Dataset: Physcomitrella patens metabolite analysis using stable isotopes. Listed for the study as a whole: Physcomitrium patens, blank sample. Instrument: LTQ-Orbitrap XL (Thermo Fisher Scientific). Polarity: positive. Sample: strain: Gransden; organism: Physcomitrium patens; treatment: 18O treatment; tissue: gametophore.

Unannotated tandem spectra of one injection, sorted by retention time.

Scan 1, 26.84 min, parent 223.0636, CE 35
207.044 100
208.112 20
209.055 10

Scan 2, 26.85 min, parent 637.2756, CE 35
619.205 100
617.315 13
470.279 6

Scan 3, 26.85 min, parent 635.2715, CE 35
617.198 100
468.294 7

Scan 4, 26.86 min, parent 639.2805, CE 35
621.338 100
619.306 23
470.179 4
472.236 4

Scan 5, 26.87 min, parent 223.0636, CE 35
208.078 100
182.959 14
210.084 9
207.110 5

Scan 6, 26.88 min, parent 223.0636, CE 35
207.103 100
208.142 20
209.076 9

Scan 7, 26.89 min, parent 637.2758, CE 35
619.228 100
617.260 13
470.267 4

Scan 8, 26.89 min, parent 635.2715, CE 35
617.234 100
468.191 5

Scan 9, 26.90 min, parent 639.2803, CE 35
621.206 100
619.237 21
470.219 5

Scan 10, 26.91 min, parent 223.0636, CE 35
208.073 100
182.973 13
210.047 10
207.252 8

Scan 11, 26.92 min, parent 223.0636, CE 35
207.113 100
208.093 17
209.066 10

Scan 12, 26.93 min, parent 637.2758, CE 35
619.212 100
617.255 12
470.303 6

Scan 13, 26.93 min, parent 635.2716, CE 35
617.230 100
468.193 7

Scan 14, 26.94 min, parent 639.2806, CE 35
621.230 100
619.286 21
470.204 6

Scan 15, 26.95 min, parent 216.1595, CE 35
198.181 100
175.018 5

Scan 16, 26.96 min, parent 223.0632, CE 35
207.082 100
208.074 19
209.040 12

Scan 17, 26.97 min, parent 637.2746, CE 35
619.256 100
617.173 13
470.268 5

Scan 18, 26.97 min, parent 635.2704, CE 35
617.266 100
468.174 7

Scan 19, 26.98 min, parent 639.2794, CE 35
621.199 100
619.257 20
470.272 5

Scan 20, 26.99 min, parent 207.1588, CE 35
151.059 100
133.030 54
191.048 35
145.084 31
89.029 24
192.057 6

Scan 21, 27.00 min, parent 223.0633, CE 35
207.089 100
208.072 21
209.048 11

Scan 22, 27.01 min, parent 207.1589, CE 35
151.189 100
133.134 51
145.128 32
89.037 25
191.007 23

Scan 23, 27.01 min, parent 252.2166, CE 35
207.149 100
234.154 6
210.974 4

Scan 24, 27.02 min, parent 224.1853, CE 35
208.131 100
207.161 52
182.996 12
210.043 9

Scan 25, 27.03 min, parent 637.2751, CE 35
619.237 100
617.237 12
470.210 6

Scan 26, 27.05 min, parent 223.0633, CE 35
207.114 100
209.024 10

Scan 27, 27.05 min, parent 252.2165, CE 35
207.089 100

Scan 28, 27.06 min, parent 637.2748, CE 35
619.267 100
617.252 14
470.294 5

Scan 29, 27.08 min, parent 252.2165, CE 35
207.123 100

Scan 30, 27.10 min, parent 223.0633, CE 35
207.038 100
209.074 11

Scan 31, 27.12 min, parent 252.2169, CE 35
207.105 100

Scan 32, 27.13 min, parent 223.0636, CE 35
207.120 100
209.023 9

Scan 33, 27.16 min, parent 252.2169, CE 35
207.134 100

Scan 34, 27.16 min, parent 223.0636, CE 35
207.133 100
209.054 9

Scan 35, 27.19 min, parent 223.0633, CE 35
207.077 100
208.082 19
209.079 9

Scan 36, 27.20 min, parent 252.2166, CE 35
207.133 100
234.240 7
211.076 7

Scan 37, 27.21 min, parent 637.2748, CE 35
619.212 100
617.236 14
470.168 7

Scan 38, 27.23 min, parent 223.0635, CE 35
207.089 100
208.140 19
209.036 9

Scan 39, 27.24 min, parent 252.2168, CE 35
207.151 100
234.149 14
211.125 9

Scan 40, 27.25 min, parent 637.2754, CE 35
619.217 100
617.298 14
470.251 6

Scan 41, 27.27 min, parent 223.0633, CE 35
207.139 100
208.136 16
209.048 8

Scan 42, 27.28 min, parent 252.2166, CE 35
207.076 100
211.060 24
234.095 17

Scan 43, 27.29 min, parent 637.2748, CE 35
619.229 100
617.327 11
470.283 7

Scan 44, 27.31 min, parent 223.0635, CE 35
207.074 100
208.054 21
209.065 10

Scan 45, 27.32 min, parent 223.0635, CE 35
208.066 100
210.124 9
183.029 9
207.053 8

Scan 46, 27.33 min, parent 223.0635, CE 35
209.067 100
210.997 10

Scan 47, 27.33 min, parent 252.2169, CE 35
207.210 100
211.049 22
234.154 14
229.032 8
154.178 5

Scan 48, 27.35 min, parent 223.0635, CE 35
207.100 100
208.131 16
209.060 7

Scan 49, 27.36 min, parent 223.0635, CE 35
208.070 100
210.091 10
182.975 10

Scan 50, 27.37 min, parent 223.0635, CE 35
209.099 100
211.107 10

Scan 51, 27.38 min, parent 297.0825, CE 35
281.061 100
279.346 4

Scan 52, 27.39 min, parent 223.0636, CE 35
207.069 100
208.085 18
209.036 9

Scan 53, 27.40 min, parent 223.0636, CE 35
208.104 100
210.016 10
182.959 10

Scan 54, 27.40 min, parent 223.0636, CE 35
209.080 100
211.014 9

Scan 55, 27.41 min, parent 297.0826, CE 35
281.077 100
279.178 5

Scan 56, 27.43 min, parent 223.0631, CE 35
207.084 100
208.101 20
209.011 11

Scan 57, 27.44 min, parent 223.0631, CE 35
208.135 100
182.988 11
210.061 10

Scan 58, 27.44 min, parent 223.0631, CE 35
209.030 100
211.011 11

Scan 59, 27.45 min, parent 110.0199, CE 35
91.889 100
66.052 90
82.090 67

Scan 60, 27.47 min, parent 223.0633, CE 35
207.117 100
208.130 19
209.052 9

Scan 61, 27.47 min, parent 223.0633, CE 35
208.073 100
182.993 12
210.121 10
207.090 8

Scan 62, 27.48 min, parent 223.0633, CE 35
209.085 100
210.951 10

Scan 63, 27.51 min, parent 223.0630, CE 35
207.078 100
208.157 21
209.069 9

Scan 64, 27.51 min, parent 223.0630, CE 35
208.120 100
182.959 10
210.054 9

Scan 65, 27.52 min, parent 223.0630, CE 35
209.056 100
211.063 11

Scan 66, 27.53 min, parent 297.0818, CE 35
281.094 100

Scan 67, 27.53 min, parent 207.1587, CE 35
191.022 100
151.129 50
133.142 26
145.170 18
192.094 16
193.095 12
89.020 11
189.177 6

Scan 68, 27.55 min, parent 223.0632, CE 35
207.062 100
208.119 16
209.082 8

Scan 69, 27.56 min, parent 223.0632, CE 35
208.088 100
183.019 11
210.015 10
207.067 8

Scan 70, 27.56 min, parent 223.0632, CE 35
209.107 100
210.973 10

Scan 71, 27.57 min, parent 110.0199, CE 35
104.927 100
108.107 48
69.078 34
68.089 34

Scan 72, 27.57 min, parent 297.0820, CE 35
281.073 100
279.252 5

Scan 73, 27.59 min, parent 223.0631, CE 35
207.111 100
208.087 18
209.054 10

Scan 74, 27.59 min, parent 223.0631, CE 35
208.135 100
183.105 11
210.040 10
